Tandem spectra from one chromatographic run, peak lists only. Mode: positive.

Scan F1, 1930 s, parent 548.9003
#m/z,Relative (%)
123.1134,12
296.3262,13
297.2734,100
298.3394,41
299.3393,9
327.2164,9
363.3004,8
529.3785,14
533.4335,9
546.5007,56

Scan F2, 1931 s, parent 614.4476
#m/z,Relative (%)
133.0838,51
309.1859,60
327.2018,48
339.3223,82
353.2194,68
383.3488,77
415.2509,100
595.4678,62
596.4728,42
612.5056,80

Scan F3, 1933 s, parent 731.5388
#m/z,Relative (%)
117.0844,36
291.2141,55
297.2745,67
298.2785,34
311.3113,85
369.3694,100
407.3000,42
427.4178,47
728.5528,37
729.5576,64

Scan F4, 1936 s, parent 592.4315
#m/z,Relative (%)
117.0894,43
133.0829,62
310.3119,69
339.3207,100
340.3120,43
353.2167,97
383.3515,72
397.2515,53
547.3422,48
590.5063,57

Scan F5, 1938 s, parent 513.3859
#m/z,Relative (%)
133.0850,96
283.1767,50
309.1916,61
313.3067,98
327.2021,100
353.2483,57
476.4234,53
495.3788,58
503.3017,100
504.3168,61

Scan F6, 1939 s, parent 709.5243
#m/z,Relative (%)
117.0845,36
283.2615,32
291.2088,24
311.2987,100
349.2666,31
369.3724,36
407.3039,57
465.3503,39
495.2672,27
663.4457,37

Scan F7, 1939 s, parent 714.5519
#m/z,Relative (%)
101.0541,91
103.0358,39
301.2687,75
311.3058,32
313.3042,41
341.3395,49
407.3390,38
697.5131,100
698.5353,54
712.5284,68

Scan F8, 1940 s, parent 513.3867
#m/z,Relative (%)
133.0795,40
309.1854,100
313.3117,37
327.2005,40
353.2139,55
441.2934,32
459.2678,38
503.3114,64
504.2921,24
511.4584,30

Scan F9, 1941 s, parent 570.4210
#m/z,Relative (%)
133.0849,37
265.1686,36
309.1906,59
327.1972,47
329.2979,61
339.3251,36
353.2130,71
371.2215,100
547.3234,55
568.5528,86

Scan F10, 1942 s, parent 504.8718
#m/z,Relative (%)
289.1566,100
307.2772,42
310.3187,42
313.2880,56
343.3189,49
362.2478,49
486.4304,44
489.3073,42
502.4233,89
503.3109,85

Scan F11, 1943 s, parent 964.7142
#m/z,Relative (%)
133.0855,5
309.1921,5
311.3410,10
369.3756,14
428.4057,4
441.2609,6
947.6708,8
948.6805,17
949.6953,6
964.7196,100

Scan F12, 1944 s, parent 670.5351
#m/z,Relative (%)
101.0547,34
287.2556,87
301.2759,39
313.3079,41
345.3023,41
363.3080,35
403.3394,49
653.5044,100
654.5017,50
668.5082,71

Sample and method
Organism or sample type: Niallia circulans
Mass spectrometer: micrOTOF-Q II
Preparation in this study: Cultivation in A1 liquid medium, ethyl acetate extraction, LC-MS on micrOTOF-Q II.
Material: culture extract
Extract: ethyl acetate
Medium: A1 liquid medium
Dataset: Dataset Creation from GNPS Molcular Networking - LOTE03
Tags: Marine, Bacteria
